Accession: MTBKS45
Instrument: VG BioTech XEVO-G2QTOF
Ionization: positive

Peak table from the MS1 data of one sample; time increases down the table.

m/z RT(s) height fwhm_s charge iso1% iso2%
672.843 44 7.5e2 2 - - -
329.896 44 7.2e2 1 - - -
148.977 44 7.0e2 3 - - -
560.845 44 5.5e2 0 - - -
88.991 44 5.5e2 4 - - -
244.002 44 3.6e2 2 - - -
655.868 44 7.9e2 2 - - -
460.856 44 6.8e2 1 - - -
642.848 44 4.9e2 2 - - -
219.987 44 4.8e2 2 - - -
286.926 44 4.7e2 2 - - -
124.088 44 4.3e2 2 - - -
673.828 44 3.9e2 1 - - -
430.852 44 3.5e2 1 - - -
134.997 44 7.3e2 3 - - -
385.930 44 7.0e2 2 - - -
102.972 44 6.8e2 2 - - -
113.011 44 4.6e2 2 - - -
275.211 44 4.5e2 1 - - -
185.963 44 4.3e2 1 - - -
642.885 44 4.3e2 2 - - -
689.827 44 4.3e2 1 - - -
70.013 44 4.2e2 1 - - -
559.860 44 4.2e2 2 - - -
117.997 44 4.2e2 1 - - -
702.805 44 4.0e2 2 - - -
243.022 44 3.7e2 2 - - -
265.021 44 3.4e2 1 - - -
107.001 44 3.4e2 1 - - -
671.847 44 7.7e2 2 - - -
220.983 44 5.0e2 2 - - -
170.068 44 3.8e2 2 - - -
673.842 44 3.5e2 3 - - -
640.891 44 8.0e2 2 - - -
474.836 44 6.7e2 1 - - -
658.850 44 4.4e2 1 1 65 -
332.934 44 3.8e2 1 - - -
140.963 44 3.4e2 1 - - -
102.035 44 8.1e2 4 - - -
638.888 44 7.5e2 2 - - -
116.986 44 6.9e2 3 - - -
401.907 44 5.3e2 1 - - -
641.885 44 4.7e2 1 - - -
230.891 44 4.1e2 3 - - -
314.951 44 4.1e2 2 - - -
186.958 44 3.4e2 2 - - -
157.016 44 3.4e2 2 - - -
270.947 44 7.5e2 3 - - -
574.837 44 6.6e2 3 - - -
243.001 44 5.5e2 1 - - -
410.926 44 5.4e2 1 - - -
285.927 44 4.4e2 3 - - -
204.972 44 4.1e2 1 - - -
263.935 44 3.5e2 1 - - -
429.848 45 6.9e2 2 - - -
142.099 45 5.8e2 3 - - -
296.948 45 4.7e2 1 - - -
429.903 45 4.3e2 1 - - -
204.968 45 3.7e2 2 - - -
542.887 45 7.1e2 1 - - -
134.001 45 6.1e2 3 - - -
90.527 45 5.8e2 2 - - -
411.927 45 5.4e2 1 - - -
468.875 45 3.4e2 1 - - -
460.856 45 3.4e2 1 - - -
115.990 45 6.4e2 4 - - -
557.857 45 6.3e2 1 - - -
639.890 45 4.8e2 1 - - -
300.901 45 4.5e2 3 - - -
688.820 45 4.1e2 1 - - -
129.137 45 4.1e2 1 - - -
158.013 45 5.1e2 1 - - -
149.953 45 4.1e2 3 - - -
330.934 45 5.5e2 2 - - -
215.921 45 5.1e2 1 - - -
655.856 45 3.5e2 1 - - -
330.890 45 3.3e2 1 - - -
255.946 45 7.8e2 1 - - -
268.946 45 7.3e2 1 - - -
158.963 45 5.7e2 1 - - -
231.915 45 3.7e2 1 - - -
413.867 45 4.9e2 1 - - -
330.906 45 3.5e2 1 - - -
115.107 45 6.4e2 2 - - -
572.824 45 4.7e2 1 - - -
147.114 46 7.8e2 1 - - -
284.929 46 4.4e2 1 - - -
129.140 46 6.6e2 2 - - -
239.971 46 5.7e2 1 - - -
520.810 46 4.5e2 1 - - -
518.810 46 6.0e2 1 - - -
350.886 46 5.4e2 1 - - -
366.865 46 4.6e2 1 - - -
450.824 47 7.1e2 1 - - -
534.789 47 6.1e2 1 - - -
536.790 47 3.5e2 1 - - -
238.903 47 4.7e2 1 - - -
490.784 47 7.1e2 1 - - -
504.769 47 8.2e2 2 - - -
656.719 47 7.8e2 1 - - -
